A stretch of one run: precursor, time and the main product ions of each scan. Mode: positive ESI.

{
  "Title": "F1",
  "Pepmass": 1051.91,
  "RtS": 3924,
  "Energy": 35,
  "ions": [[1025.7917, 1000], [924.9635, 603], [928.6580, 317], [791.3027, 273], [721.6865, 256], [848.2993, 248], [806.1461, 231], [757.1783, 197], [654.3268, 183], [365.9053, 170]]
}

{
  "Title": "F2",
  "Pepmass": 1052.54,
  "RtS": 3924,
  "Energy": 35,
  "ions": [[735.5173, 1000], [887.4717, 512], [806.4003, 215], [491.3135, 174], [788.4380, 151], [570.3971, 70], [816.6484, 54], [562.4406, 54], [1032.7203, 51], [1034.4443, 41]]
}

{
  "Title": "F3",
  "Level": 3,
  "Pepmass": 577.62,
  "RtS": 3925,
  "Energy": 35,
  "ions": [[239.1649, 1000], [247.4085, 731], [265.4628, 514], [521.4725, 463], [233.2639, 396], [559.4182, 325], [503.9715, 223], [329.7653, 120]]
}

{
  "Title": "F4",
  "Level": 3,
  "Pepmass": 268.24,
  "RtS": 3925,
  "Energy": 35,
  "ions": [[212.0581, 1000], [252.2106, 81], [184.1722, 21]]
}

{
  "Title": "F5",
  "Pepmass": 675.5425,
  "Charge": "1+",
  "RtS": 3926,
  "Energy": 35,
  "ions": [[612.2813, 1000], [485.8304, 560], [482.0100, 474], [655.4644, 350], [657.6395, 319], [602.8918, 209], [658.9705, 198], [269.1647, 180], [246.9686, 180], [525.2297, 125]]
}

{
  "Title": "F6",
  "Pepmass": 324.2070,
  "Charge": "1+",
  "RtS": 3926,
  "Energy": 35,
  "ions": [[268.2098, 1000], [211.9896, 29]]
}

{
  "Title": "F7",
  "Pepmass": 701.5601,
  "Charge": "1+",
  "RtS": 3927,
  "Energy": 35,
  "ions": [[364.3409, 1000], [365.4009, 941], [266.1680, 362], [647.9277, 351], [682.9212, 283], [337.3021, 282], [338.3828, 281], [683.6937, 269], [625.5264, 195], [666.6821, 160]]
}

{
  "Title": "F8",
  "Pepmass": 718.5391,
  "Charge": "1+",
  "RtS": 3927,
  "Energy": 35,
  "ions": [[578.5544, 1000], [577.5410, 752], [655.2350, 78], [690.3416, 51], [565.6271, 37], [699.7535, 35], [700.4880, 28], [643.8591, 24], [276.3248, 22], [601.9640, 16]]
}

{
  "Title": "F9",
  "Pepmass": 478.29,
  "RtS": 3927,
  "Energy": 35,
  "ions": [[337.3551, 1000], [460.2744, 76], [305.3243, 17], [357.3492, 16], [347.2719, 16], [381.9997, 14]]
}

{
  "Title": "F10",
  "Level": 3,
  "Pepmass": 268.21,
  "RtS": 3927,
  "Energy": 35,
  "ions": [[212.1073, 1000], [252.1925, 49]]
}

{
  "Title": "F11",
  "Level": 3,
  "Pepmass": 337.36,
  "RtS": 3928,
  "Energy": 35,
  "ions": [[263.2791, 1000], [135.3177, 739], [179.1300, 736], [162.9083, 514], [202.9672, 362], [160.8636, 318], [139.0610, 308], [107.2905, 305], [148.8727, 278], [259.4226, 207]]
}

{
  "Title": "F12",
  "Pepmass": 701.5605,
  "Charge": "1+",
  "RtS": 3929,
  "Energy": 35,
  "ions": [[364.3120, 1000], [337.3487, 753], [683.5257, 722], [365.3471, 707], [338.3235, 450], [456.4631, 430], [640.9655, 357], [682.5071, 282], [366.6693, 281], [311.9914, 236]]
}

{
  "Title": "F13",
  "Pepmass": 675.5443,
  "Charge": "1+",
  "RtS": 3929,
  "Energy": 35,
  "ions": [[631.3120, 1000], [657.5593, 790], [664.9598, 704], [408.2293, 488], [537.0799, 446], [579.5658, 337], [625.8647, 319], [642.3037, 312], [581.2909, 296], [595.4286, 282]]
}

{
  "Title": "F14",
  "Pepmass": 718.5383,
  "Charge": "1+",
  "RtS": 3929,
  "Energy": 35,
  "ions": [[578.5551, 1000], [577.5457, 937], [642.6949, 48], [702.2375, 38], [565.0450, 23], [655.6551, 23], [621.1135, 22], [711.2288, 22], [616.9705, 18], [519.0132, 14]]
}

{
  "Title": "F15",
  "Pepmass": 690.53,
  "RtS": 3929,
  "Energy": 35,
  "ions": [[549.5823, 1000], [672.6190, 177], [568.0262, 148], [574.3758, 88], [201.1378, 66], [673.4202, 45], [488.3528, 32], [654.3306, 32], [658.9224, 27], [631.6848, 25]]
}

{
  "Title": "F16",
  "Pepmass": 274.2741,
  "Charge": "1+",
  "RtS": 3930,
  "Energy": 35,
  "ions": [[256.2708, 1000], [227.1430, 15], [172.0645, 15]]
}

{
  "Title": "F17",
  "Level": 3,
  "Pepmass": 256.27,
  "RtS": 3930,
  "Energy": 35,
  "ions": [[238.2419, 1000], [226.3322, 677], [122.8052, 345], [239.1559, 267], [108.9094, 220], [221.0987, 180], [95.0449, 127], [81.0240, 109], [212.0845, 95], [82.9807, 84]]
}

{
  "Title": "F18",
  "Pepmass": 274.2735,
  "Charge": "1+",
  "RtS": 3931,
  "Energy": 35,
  "ions": [[256.2540, 1000], [238.1363, 37], [239.1212, 33], [257.1479, 12], [225.2318, 11]]
}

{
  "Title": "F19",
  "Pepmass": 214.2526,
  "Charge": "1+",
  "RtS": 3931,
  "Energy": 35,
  "ions": [[70.9155, 1000], [197.0550, 668], [179.0275, 510], [158.0457, 412], [196.1131, 353], [178.1499, 299], [185.9680, 248], [172.9215, 214], [150.0123, 183], [167.8936, 91]]
}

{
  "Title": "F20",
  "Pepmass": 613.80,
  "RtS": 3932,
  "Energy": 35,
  "ions": [[556.2338, 1000], [497.0325, 731], [595.4255, 728], [582.4462, 544], [476.1280, 441], [241.2735, 416], [591.1309, 385], [525.2386, 372], [300.9086, 371], [551.2042, 356]]
}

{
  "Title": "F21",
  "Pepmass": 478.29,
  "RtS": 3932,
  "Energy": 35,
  "ions": [[337.3708, 1000], [460.1733, 62], [412.6892, 27], [423.3763, 16], [351.2471, 15], [455.3284, 14], [429.0397, 12], [331.1490, 12]]
}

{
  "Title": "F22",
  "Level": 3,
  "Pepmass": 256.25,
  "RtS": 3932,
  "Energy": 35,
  "ions": [[238.2156, 1000], [226.2803, 756], [108.8620, 214], [94.9986, 184], [239.2712, 127], [111.0306, 118], [80.9470, 80], [123.1825, 73], [125.0642, 67], [150.8873, 62]]
}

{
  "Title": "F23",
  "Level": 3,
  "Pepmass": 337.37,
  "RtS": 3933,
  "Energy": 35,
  "ions": [[263.2787, 1000], [175.1169, 747], [146.9872, 598], [161.0738, 490], [221.0655, 350], [137.3105, 308], [106.8860, 301], [121.0514, 274], [109.0374, 249], [165.1182, 225]]
}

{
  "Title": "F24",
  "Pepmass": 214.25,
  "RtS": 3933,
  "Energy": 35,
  "ions": [[197.1766, 1000], [84.8646, 963], [119.0176, 626], [71.0556, 589], [173.1027, 480], [140.1531, 306], [186.2391, 248], [167.9124, 218]]
}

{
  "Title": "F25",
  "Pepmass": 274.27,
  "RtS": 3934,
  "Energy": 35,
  "ions": [[256.2418, 1000], [257.0384, 28], [233.0427, 12], [251.8286, 12], [239.2633, 10]]
}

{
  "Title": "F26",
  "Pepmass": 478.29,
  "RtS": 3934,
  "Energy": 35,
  "ions": [[337.3093, 1000], [460.3003, 75], [337.9507, 13]]
}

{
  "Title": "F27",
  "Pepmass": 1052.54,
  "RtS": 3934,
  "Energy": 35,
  "ions": [[735.3737, 1000], [887.6417, 564], [806.5428, 300], [491.2220, 185], [788.1199, 95], [570.3407, 92], [896.0862, 92], [887.0355, 88], [1034.6355, 67], [542.2458, 52]]
}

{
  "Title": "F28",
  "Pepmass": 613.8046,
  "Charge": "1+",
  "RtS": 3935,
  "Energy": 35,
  "ions": [[595.3420, 1000], [558.7166, 578], [540.9414, 395], [439.8018, 343], [568.0473, 320], [218.8887, 284], [573.3173, 261], [545.6346, 245], [596.3549, 215], [433.2624, 193]]
}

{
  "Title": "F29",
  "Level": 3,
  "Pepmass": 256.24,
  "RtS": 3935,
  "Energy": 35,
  "ions": [[238.2734, 1000], [226.1789, 598], [221.3556, 190], [109.0635, 177], [239.2745, 162], [80.8852, 157], [94.9463, 151], [96.8719, 76], [122.8963, 76], [165.1236, 66]]
}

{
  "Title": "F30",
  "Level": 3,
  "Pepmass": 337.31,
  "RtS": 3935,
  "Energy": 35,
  "ions": [[160.9989, 1000], [175.0414, 795], [133.3732, 498], [139.4131, 370], [150.9675, 243], [263.1234, 243], [122.8118, 214], [109.0519, 200], [137.0119, 157], [163.3093, 156]]
}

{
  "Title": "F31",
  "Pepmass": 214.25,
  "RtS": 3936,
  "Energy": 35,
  "ions": [[197.1239, 1000], [172.8949, 444], [186.1489, 295], [84.9434, 277], [196.1331, 268], [141.0801, 136], [187.1403, 111], [177.1989, 105], [191.2247, 86]]
}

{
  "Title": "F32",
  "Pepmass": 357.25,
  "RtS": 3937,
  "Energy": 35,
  "ions": [[339.2195, 1000], [321.1636, 82], [283.0768, 37], [307.6899, 24], [313.1328, 23], [333.8797, 23], [173.0088, 23], [263.1602, 20], [315.8841, 19], [138.8476, 18]]
}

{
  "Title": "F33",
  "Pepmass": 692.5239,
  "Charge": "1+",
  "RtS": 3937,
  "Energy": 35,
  "ions": [[551.5671, 1000], [626.4816, 110], [674.9111, 109], [617.8264, 109], [505.7118, 98], [620.7608, 76], [656.7166, 66], [323.1608, 58]]
}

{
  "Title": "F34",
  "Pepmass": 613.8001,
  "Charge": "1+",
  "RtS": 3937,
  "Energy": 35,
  "ions": [[595.3036, 1000], [569.0811, 958], [594.6432, 733], [371.1135, 729], [453.2121, 613], [596.3306, 597], [522.3112, 582], [555.7796, 516], [492.2646, 446], [559.6956, 391]]
}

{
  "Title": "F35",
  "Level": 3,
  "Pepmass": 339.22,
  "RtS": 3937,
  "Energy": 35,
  "ions": [[321.2733, 1000], [161.1569, 43], [173.0338, 41], [152.7500, 32], [303.1596, 32], [296.9754, 31], [175.0601, 30], [121.1370, 27], [275.3125, 27], [198.9512, 26]]
}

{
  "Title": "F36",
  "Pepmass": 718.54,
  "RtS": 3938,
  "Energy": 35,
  "ions": [[577.5959, 1000], [580.3731, 23], [480.5395, 22], [462.5439, 19], [701.4520, 18], [504.3294, 17], [602.5081, 12], [390.3510, 11]]
}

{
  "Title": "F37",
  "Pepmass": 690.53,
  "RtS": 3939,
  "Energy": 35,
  "ions": [[549.5596, 1000], [672.8322, 155], [616.1761, 129], [631.4503, 94], [532.0430, 74], [577.5892, 72], [560.3040, 71], [648.9372, 60], [247.1496, 58], [582.1561, 51]]
}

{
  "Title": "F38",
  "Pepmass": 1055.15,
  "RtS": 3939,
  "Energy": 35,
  "ions": [[737.5408, 1000], [996.1577, 861], [939.5723, 763], [986.7888, 592], [736.4308, 579], [889.4353, 570], [735.3876, 322], [376.4348, 290], [1036.6440, 288], [996.7963, 257]]
}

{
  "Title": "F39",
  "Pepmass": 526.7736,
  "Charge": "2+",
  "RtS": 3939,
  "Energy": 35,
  "ions": [[491.3729, 1000], [887.5776, 943], [562.3208, 394], [498.6276, 341], [740.5639, 316], [508.4457, 307], [788.4376, 270], [509.5648, 258], [318.1592, 226], [582.5533, 222]]
}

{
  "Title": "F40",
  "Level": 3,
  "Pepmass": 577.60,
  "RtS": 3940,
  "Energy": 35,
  "ions": [[265.1604, 1000], [239.1286, 394], [503.7065, 367], [247.3066, 265], [285.3958, 210], [335.4529, 154], [552.1444, 151], [510.7664, 134], [303.1723, 107], [237.1598, 102]]
}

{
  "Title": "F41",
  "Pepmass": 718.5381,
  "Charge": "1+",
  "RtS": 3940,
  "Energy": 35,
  "ions": [[577.5252, 1000], [631.9231, 17], [700.4016, 13], [507.2745, 13]]
}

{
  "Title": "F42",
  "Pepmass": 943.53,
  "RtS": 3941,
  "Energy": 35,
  "ions": [[812.4769, 1000], [646.1479, 903], [902.1614, 833], [701.3910, 782], [901.3458, 660], [618.3531, 620], [884.5303, 596], [585.6581, 500], [926.5900, 487], [790.0338, 438]]
}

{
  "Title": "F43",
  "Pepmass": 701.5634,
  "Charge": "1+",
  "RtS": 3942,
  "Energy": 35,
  "ions": [[364.3616, 1000], [684.4487, 470], [683.5830, 467], [663.4265, 461], [596.1287, 441], [365.3416, 302], [575.6838, 258], [541.9976, 254], [383.1783, 221], [619.5948, 208]]
}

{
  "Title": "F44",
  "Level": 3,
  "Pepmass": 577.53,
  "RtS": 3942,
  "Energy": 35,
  "ions": [[265.2429, 1000], [239.1432, 541], [340.4614, 209], [503.5758, 161], [295.5816, 152], [339.3935, 131], [247.1749, 124]]
}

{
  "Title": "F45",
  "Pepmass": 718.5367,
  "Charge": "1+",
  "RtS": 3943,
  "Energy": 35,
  "ions": [[577.4985, 1000], [631.4108, 25], [441.3894, 18], [438.3392, 17], [553.7130, 12], [578.1125, 12], [699.6737, 11], [711.5435, 11]]
}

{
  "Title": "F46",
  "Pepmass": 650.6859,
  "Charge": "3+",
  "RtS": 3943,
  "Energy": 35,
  "ions": [[852.7283, 1000], [817.2823, 876], [853.6852, 210], [568.7837, 175], [569.3975, 120], [818.0629, 105], [1945.9916, 84], [1906.8098, 70], [246.9100, 68], [1900.7406, 61]]
}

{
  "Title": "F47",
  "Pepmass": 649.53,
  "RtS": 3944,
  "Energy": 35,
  "ions": [[625.3221, 1000], [568.5851, 956], [631.1469, 836], [184.1901, 740], [632.7996, 379], [531.9619, 302], [408.1820, 250], [603.0579, 234], [437.8799, 199], [561.6396, 164]]
}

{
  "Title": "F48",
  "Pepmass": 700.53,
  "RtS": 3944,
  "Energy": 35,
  "ions": [[364.3471, 1000], [682.5768, 890], [337.4164, 659], [670.9590, 359], [612.8517, 167], [534.2888, 110], [352.1241, 96], [366.2826, 92], [568.6672, 88], [683.7575, 83]]
}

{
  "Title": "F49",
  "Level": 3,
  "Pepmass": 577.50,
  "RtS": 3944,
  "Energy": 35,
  "ions": [[239.3766, 1000], [265.3253, 783], [236.9056, 451], [247.3364, 258], [273.2884, 242]]
}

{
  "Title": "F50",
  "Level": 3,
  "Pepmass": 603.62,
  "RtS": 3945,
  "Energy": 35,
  "ions": [[265.3564, 1000], [529.6067, 603], [223.3714, 365], [321.3003, 179], [337.7202, 142]]
}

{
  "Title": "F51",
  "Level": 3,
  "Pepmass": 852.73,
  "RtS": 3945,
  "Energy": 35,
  "ions": [[729.8925, 1000], [532.0695, 496], [796.7905, 303], [665.3500, 267], [673.8900, 249], [697.4196, 141]]
}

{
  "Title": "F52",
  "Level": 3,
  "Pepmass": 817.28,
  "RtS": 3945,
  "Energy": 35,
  "ions": [[752.0119, 1000], [808.4609, 705], [694.9978, 673], [729.5991, 603], [759.5060, 411], [695.8460, 319], [757.0297, 312], [743.7408, 294], [602.6321, 253], [768.5257, 243]]
}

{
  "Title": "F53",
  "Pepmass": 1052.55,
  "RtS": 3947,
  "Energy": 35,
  "ions": [[735.3118, 1000], [887.5620, 345], [806.5997, 216], [1028.8845, 199], [491.3711, 179], [788.3540, 104], [570.5555, 75], [572.0072, 71], [816.3225, 62], [859.7224, 61]]
}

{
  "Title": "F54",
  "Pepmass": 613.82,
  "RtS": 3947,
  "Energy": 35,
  "ions": [[565.5325, 1000], [603.9827, 580], [577.2205, 565], [235.1105, 478], [595.2035, 462], [539.4152, 445], [597.6137, 444], [368.9564, 434], [465.3253, 422], [553.1789, 393]]
}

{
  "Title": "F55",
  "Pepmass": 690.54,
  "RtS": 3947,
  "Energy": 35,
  "ions": [[549.5269, 1000], [658.4343, 290], [649.9711, 95], [681.1714, 85], [409.7004, 49], [598.4869, 46], [655.1780, 41], [618.1422, 35], [652.2730, 34], [539.3806, 31]]
}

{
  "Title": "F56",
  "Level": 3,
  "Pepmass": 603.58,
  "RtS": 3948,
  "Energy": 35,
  "ions": [[265.3814, 1000], [321.3504, 402], [529.6285, 213], [303.2338, 180], [342.0288, 154], [170.0078, 106], [371.1605, 106]]
}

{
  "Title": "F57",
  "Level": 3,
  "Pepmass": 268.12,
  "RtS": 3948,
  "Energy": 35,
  "ions": [[212.1228, 1000], [252.1870, 97], [196.1495, 18], [184.0395, 18]]
}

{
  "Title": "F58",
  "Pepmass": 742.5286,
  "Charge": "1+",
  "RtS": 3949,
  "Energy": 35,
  "ions": [[603.6063, 1000], [713.5391, 21], [567.6656, 20], [725.9470, 19], [705.3336, 14], [657.4449, 11], [727.3082, 11], [498.4014, 10]]
}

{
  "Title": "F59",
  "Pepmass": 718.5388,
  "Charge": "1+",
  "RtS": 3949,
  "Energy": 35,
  "ions": [[578.6756, 1000], [577.3060, 940], [263.0497, 198], [702.4382, 138], [344.3359, 56]]
}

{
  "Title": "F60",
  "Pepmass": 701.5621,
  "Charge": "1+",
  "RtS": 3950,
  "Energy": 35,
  "ions": [[683.3463, 1000], [365.3663, 894], [363.7511, 542], [337.2350, 447], [684.0336, 404], [622.8891, 321], [660.9111, 319], [574.2477, 289], [266.0716, 228], [663.6126, 211]]
}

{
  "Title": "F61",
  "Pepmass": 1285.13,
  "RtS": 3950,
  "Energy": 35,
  "ions": [[1247.8016, 1000], [1238.9255, 982], [1209.5110, 898], [1103.2556, 654], [1258.5293, 477], [1218.7737, 429], [1201.8397, 426], [942.3597, 359], [1178.4648, 314], [582.3168, 271]]
}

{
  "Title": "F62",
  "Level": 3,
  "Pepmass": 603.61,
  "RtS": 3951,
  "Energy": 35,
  "ions": [[265.2739, 1000], [321.3184, 243], [339.4733, 241], [191.1552, 136], [529.5325, 89], [481.6542, 65], [247.1711, 36], [337.2130, 32]]
}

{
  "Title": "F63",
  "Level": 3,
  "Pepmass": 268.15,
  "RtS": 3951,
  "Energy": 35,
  "ions": [[212.1382, 1000], [252.2373, 76], [184.2233, 13]]
}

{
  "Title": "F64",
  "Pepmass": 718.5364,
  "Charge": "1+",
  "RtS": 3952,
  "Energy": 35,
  "ions": [[577.6140, 1000], [578.4581, 791], [251.2668, 67], [683.9182, 52], [579.1039, 38], [653.8397, 29], [622.5189, 20], [473.5446, 17], [604.5823, 16], [585.5816, 16]]
}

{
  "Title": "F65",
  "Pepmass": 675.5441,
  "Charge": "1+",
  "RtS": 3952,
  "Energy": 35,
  "ions": [[657.4726, 1000], [635.4754, 960], [504.3906, 385], [593.2993, 368], [527.4276, 316], [631.7977, 296], [645.2664, 293], [666.3533, 279], [585.2062, 211], [544.2449, 192]]
}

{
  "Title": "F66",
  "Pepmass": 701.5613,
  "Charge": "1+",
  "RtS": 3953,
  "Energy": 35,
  "ions": [[364.3220, 1000], [365.3671, 583], [683.6558, 546], [509.5881, 181], [647.6108, 153], [338.2520, 151], [678.1909, 128], [266.8321, 117], [663.0594, 113], [448.2779, 102]]
}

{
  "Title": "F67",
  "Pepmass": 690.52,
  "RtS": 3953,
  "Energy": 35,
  "ions": [[549.5919, 1000], [667.8210, 83], [651.9796, 76], [647.3959, 72], [588.6133, 60], [552.3682, 59], [672.4341, 59], [676.7491, 54], [356.3143, 47], [587.2354, 46]]
}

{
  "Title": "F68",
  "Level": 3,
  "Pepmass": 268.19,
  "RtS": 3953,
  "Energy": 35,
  "ions": [[212.1028, 1000], [252.1814, 70]]
}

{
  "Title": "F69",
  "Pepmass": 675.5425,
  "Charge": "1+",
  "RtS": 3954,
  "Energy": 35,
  "ions": [[657.5388, 1000], [643.3983, 325], [318.8799, 198], [639.5651, 187], [665.9922, 140], [388.7033, 128], [658.3133, 126], [529.6191, 121], [601.5396, 114], [477.3956, 107]]
}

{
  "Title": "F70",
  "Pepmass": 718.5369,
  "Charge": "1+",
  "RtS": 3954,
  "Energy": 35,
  "ions": [[577.5327, 1000], [578.5742, 884], [703.5230, 72], [310.0910, 33], [557.3098, 32], [697.3169, 30], [621.4874, 27], [563.5871, 17], [701.5621, 17], [445.5369, 15]]
}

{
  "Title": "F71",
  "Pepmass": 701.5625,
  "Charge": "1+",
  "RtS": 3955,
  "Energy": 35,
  "ions": [[364.4148, 1000], [365.2272, 561], [338.2943, 267], [683.8647, 158], [363.8148, 155], [652.0356, 154], [337.4094, 123], [605.2657, 75], [327.3312, 73], [473.4059, 66]]
}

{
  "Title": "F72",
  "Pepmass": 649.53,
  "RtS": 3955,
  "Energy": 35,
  "ions": [[631.4296, 1000], [183.9955, 392], [495.2350, 298], [508.1208, 278], [613.9534, 268], [582.6230, 262], [541.6351, 248], [613.1219, 244], [642.7357, 234], [484.4465, 223]]
}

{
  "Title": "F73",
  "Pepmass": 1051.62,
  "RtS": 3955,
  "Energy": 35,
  "ions": [[1036.2085, 1000], [955.7667, 724], [1036.8850, 520], [548.4703, 434], [448.4855, 328], [439.4571, 233], [953.8949, 168], [977.4039, 135]]
}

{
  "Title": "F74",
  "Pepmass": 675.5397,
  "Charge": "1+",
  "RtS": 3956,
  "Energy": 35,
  "ions": [[648.2429, 1000], [657.7112, 729], [587.2265, 715], [657.0136, 697], [585.9583, 629], [642.6403, 459], [616.3913, 360], [639.3948, 311], [500.9680, 285], [329.2870, 275]]
}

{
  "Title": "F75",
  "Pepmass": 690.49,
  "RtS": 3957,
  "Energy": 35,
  "ions": [[549.5275, 1000], [654.0704, 262], [646.6014, 154], [671.8913, 147], [655.1042, 117], [528.0964, 81], [673.0817, 75], [681.3665, 53], [611.9470, 48], [598.5009, 40]]
}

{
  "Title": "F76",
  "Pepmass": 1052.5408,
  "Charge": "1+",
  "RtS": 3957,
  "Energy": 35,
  "ions": [[735.4919, 1000], [887.3741, 445], [1025.6929, 167], [806.4192, 157], [490.9313, 149], [788.2017, 100], [570.5796, 87], [326.2245, 67], [517.6061, 66], [842.4070, 61]]
}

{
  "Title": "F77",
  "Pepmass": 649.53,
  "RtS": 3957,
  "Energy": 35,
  "ions": [[631.5947, 1000], [640.1667, 705], [184.1800, 621], [589.7089, 472], [632.5226, 345], [605.4124, 277], [340.0296, 266], [612.9741, 176], [275.2248, 132], [560.6890, 122]]
}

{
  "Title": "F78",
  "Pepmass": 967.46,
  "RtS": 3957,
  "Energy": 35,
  "ions": [[929.5738, 1000], [911.9380, 779], [936.2942, 427], [903.5794, 385], [951.7512, 317], [850.6693, 186], [831.4755, 174], [948.7432, 172], [582.9997, 140], [839.4163, 135]]
}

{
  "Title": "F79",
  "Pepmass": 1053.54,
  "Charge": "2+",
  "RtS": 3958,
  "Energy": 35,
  "ions": [[1993.5607, 1000], [1850.1537, 126], [1912.2108, 124], [1948.9514, 114], [735.3429, 107], [1986.9718, 105], [1968.4236, 97], [1978.5984, 91], [1998.0861, 88], [1980.2126, 85]]
}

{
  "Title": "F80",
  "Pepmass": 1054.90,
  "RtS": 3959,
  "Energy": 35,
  "ions": [[939.0167, 1000], [889.2858, 782], [939.6841, 711], [996.1978, 562], [736.5787, 541], [789.6159, 407], [491.2644, 399], [843.3975, 387], [995.5261, 356], [737.5082, 341]]
}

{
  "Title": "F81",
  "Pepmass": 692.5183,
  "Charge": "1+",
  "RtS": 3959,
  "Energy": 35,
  "ions": [[551.4304, 1000], [683.0132, 96], [550.0209, 73], [621.8259, 58], [633.3511, 57], [365.3373, 55], [247.8237, 46], [495.2921, 37], [648.4939, 34], [651.0759, 32]]
}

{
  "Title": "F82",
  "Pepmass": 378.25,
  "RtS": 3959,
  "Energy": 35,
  "ions": [[369.4380, 1000], [361.1266, 652], [360.0811, 637], [332.2976, 346], [342.8552, 325], [263.2222, 322], [370.3623, 297], [321.2264, 203], [216.7966, 155], [355.7496, 154]]
}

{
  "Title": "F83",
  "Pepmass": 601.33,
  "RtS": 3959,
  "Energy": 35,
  "ions": [[545.0554, 1000], [582.9770, 290], [583.6500, 186], [509.2347, 171], [491.9365, 162], [370.4312, 102], [495.4836, 99], [197.0661, 99], [491.1723, 84], [547.2302, 68]]
}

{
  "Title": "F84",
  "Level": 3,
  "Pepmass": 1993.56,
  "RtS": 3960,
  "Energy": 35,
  "ions": [[1933.1658, 1000], [1965.8367, 364], [1954.8142, 244], [1918.7959, 216], [1967.0637, 116], [1982.6218, 104], [1829.5574, 96], [1984.2869, 86], [1971.0354, 78], [1988.9329, 76]]
}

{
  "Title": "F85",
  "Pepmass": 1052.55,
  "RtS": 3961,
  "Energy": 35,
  "ions": [[735.3627, 1000], [887.5543, 604], [806.3966, 354], [788.3547, 250], [491.2072, 225], [562.4084, 144], [1034.3962, 104], [570.2839, 104], [473.5780, 59], [513.5094, 51]]
}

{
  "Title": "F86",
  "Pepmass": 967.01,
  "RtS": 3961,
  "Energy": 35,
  "ions": [[887.9897, 1000], [860.8325, 893], [935.9009, 659], [898.1414, 639], [948.4810, 425], [929.5808, 365], [771.8780, 362], [829.1691, 360], [949.3643, 328], [792.4263, 293]]
}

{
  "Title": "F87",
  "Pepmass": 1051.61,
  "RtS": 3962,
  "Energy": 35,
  "ions": [[1026.3660, 1000], [926.2866, 188], [1007.0464, 188], [798.5660, 161], [636.7150, 156], [753.5386, 70]]
}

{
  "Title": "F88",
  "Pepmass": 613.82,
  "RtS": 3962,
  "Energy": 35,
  "ions": [[569.5566, 1000], [595.4166, 917], [584.9523, 907], [596.1302, 842], [565.0037, 731], [585.8281, 457], [515.6110, 400], [568.3735, 367], [535.0583, 342], [210.8998, 300]]
}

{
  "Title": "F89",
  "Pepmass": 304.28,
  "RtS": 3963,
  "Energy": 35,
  "ions": [[286.3073, 1000], [121.9917, 180], [169.0348, 156], [287.0496, 138], [268.2041, 85], [151.0815, 80], [263.0604, 74], [283.3068, 57], [198.7804, 48], [272.8010, 40]]
}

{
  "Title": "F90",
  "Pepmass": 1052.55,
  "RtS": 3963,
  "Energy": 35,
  "ions": [[735.3210, 1000], [887.3969, 485], [806.4337, 331], [491.3151, 169], [788.5192, 124], [570.1730, 105], [471.1483, 65], [1033.8497, 59], [533.7835, 55], [816.6294, 53]]
}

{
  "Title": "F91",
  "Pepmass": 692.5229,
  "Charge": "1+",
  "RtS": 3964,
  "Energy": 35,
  "ions": [[551.5685, 1000], [550.4708, 140], [654.1393, 86], [545.2994, 86], [558.1473, 78], [650.5577, 69], [628.0128, 64], [561.7346, 58], [674.1348, 45], [675.2635, 45]]
}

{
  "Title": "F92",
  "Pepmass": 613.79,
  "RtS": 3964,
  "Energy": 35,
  "ions": [[595.4492, 1000], [550.7200, 612], [531.3239, 461], [528.1371, 411], [555.4622, 395], [557.1927, 371], [394.8971, 300], [378.7881, 292], [400.8954, 256], [408.3469, 224]]
}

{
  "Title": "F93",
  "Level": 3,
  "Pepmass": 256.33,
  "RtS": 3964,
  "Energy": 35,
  "ions": [[87.9573, 1000]]
}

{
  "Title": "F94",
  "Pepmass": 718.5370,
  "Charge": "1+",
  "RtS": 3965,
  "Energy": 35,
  "ions": [[577.5696, 1000], [576.8408, 102], [699.4871, 19], [684.4518, 19], [663.7799, 12]]
}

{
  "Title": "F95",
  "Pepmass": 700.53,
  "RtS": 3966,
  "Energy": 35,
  "ions": [[364.3290, 1000], [506.4452, 130], [571.4361, 117], [629.3883, 96], [569.4511, 85], [545.7554, 70], [664.3367, 69], [401.2117, 67], [295.3182, 44], [674.8765, 36]]
}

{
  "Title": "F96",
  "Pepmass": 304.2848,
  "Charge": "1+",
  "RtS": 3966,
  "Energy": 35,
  "ions": [[286.3117, 1000], [122.0005, 181], [287.0709, 154], [268.1732, 106], [169.1375, 83], [113.0284, 68], [272.9311, 67], [106.8619, 43], [210.9853, 41], [277.0863, 41]]
}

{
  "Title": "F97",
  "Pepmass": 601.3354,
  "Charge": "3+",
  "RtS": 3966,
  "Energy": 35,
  "ions": [[545.0855, 1000], [816.9641, 287], [583.1064, 166], [503.9511, 57], [716.7972, 56], [936.3918, 56], [696.0925, 53], [584.5123, 52], [562.7308, 50], [787.9747, 48]]
}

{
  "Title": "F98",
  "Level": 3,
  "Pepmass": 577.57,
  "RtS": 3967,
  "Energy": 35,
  "ions": [[265.1505, 1000], [239.0822, 597], [321.4066, 346], [344.1296, 242], [323.2210, 233], [214.0599, 224], [248.4487, 191], [405.9144, 158], [205.1708, 141], [257.4931, 138]]
}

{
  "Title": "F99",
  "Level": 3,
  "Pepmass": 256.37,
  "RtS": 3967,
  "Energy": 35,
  "ions": [[87.8122, 1000]]
}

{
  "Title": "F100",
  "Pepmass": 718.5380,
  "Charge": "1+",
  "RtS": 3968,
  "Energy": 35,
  "ions": [[577.5515, 1000], [576.9285, 98], [703.9562, 21], [692.0554, 20], [701.4916, 18]]
}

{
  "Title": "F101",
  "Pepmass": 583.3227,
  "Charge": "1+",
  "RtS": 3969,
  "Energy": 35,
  "ions": [[565.3380, 1000], [341.2089, 214], [489.3963, 183], [417.1642, 165], [537.3156, 126], [555.1944, 107], [463.4247, 84], [568.4131, 72], [572.2387, 64], [452.1716, 64]]
}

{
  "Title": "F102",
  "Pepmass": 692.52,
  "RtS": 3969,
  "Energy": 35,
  "ions": [[551.5580, 1000], [651.0878, 87], [674.4068, 78], [656.3841, 45], [633.0116, 40], [652.8022, 30], [523.2775, 25], [648.8290, 25], [227.0956, 18], [549.4903, 17]]
}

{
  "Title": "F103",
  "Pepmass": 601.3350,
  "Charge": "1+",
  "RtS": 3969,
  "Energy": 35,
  "ions": [[545.0922, 1000], [583.2949, 133], [591.8563, 82], [582.2559, 76], [495.5870, 75], [543.4616, 71], [585.4787, 70], [427.2724, 68], [451.2247, 55], [568.9252, 51]]
}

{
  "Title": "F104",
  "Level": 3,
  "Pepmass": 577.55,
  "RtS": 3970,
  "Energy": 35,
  "ions": [[265.2043, 1000], [343.8425, 667], [221.0814, 360], [303.3904, 329], [238.8571, 274], [342.6407, 243], [338.2074, 222], [503.6870, 96]]
}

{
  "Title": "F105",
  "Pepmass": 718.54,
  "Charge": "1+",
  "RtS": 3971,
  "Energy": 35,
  "ions": [[577.5233, 1000], [695.5497, 34], [576.4437, 23], [668.4133, 13], [590.4687, 10], [633.4578, 10]]
}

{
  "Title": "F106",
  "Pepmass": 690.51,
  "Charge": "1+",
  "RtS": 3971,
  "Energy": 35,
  "ions": [[549.6442, 1000], [560.3604, 132], [672.2895, 118], [470.5377, 88], [549.0411, 76], [505.6754, 69], [620.4037, 68], [625.4869, 59], [509.9349, 55], [636.7200, 52]]
}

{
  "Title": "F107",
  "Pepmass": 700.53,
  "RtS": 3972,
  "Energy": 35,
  "ions": [[364.3821, 1000], [682.1863, 177], [337.2796, 118], [682.9598, 80], [314.1991, 28], [658.8265, 27], [613.3635, 23], [614.9376, 21], [637.1221, 20], [453.2453, 19]]
}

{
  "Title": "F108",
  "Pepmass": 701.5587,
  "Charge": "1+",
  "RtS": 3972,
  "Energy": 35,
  "ions": [[600.1520, 1000], [683.6243, 901], [684.6013, 852], [561.2285, 816], [366.4280, 596], [665.9725, 512], [267.1064, 494], [671.5477, 282], [606.4363, 275], [364.1571, 269]]
}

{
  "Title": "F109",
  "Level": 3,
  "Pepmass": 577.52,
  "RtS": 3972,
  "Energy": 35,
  "ions": [[265.4159, 1000], [247.0882, 303], [285.3041, 263], [410.9124, 184], [503.7219, 166], [235.2899, 127], [502.2990, 90], [429.5192, 86], [279.2116, 80], [239.3766, 79]]
}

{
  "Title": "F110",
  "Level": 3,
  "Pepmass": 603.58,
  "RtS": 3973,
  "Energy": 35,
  "ions": [[265.2704, 1000], [261.0566, 553], [411.7520, 396], [247.2833, 348], [189.1489, 246], [529.7111, 242], [555.3129, 230], [219.1339, 181], [547.5607, 140], [209.2287, 124]]
}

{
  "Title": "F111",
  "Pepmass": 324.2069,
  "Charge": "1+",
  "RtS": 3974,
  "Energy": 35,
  "ions": [[268.1463, 1000], [212.2535, 29]]
}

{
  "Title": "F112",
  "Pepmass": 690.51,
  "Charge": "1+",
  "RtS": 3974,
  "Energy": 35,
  "ions": [[549.6226, 1000], [643.6370, 90], [408.2538, 89], [673.2187, 76], [652.4539, 67], [560.4794, 60], [484.1000, 58], [556.3973, 50], [548.9017, 44], [382.4200, 43]]
}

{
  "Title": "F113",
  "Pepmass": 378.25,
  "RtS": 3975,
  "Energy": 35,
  "ions": [[369.3736, 1000], [321.2838, 380], [361.3263, 358], [360.1913, 314], [291.3036, 296], [308.9173, 259], [227.1582, 162], [347.4259, 121], [226.1402, 117], [117.1255, 116]]
}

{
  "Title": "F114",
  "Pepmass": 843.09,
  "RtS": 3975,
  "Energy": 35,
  "ions": [[757.1686, 1000], [655.6498, 887], [576.4670, 881], [825.0800, 814], [820.6837, 742], [785.1499, 638], [711.1961, 478], [519.7150, 401], [706.6355, 395], [826.2388, 283]]
}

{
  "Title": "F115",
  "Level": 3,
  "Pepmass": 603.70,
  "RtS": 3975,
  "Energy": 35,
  "ions": [[245.3742, 1000], [511.9489, 789], [247.1902, 637], [191.1437, 633], [265.2440, 575], [251.3447, 529], [321.4848, 425], [260.9947, 277]]
}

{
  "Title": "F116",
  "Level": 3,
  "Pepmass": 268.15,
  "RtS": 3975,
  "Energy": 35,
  "ions": [[212.1254, 1000], [252.2327, 35], [149.2305, 16]]
}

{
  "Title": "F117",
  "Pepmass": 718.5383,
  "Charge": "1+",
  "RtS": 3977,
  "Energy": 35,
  "ions": [[578.6307, 1000], [577.5423, 854], [709.0958, 46], [676.2263, 25], [636.3564, 22], [537.2365, 19], [628.9564, 19], [587.4305, 18], [707.5300, 18], [703.6800, 17]]
}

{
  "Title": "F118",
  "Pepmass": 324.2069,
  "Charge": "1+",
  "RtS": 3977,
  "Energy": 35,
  "ions": [[268.1934, 1000], [212.1530, 22]]
}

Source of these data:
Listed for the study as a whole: food metagenome, blank sample
Mass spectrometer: LTQ-FT (Thermo Fisher Scientific)
This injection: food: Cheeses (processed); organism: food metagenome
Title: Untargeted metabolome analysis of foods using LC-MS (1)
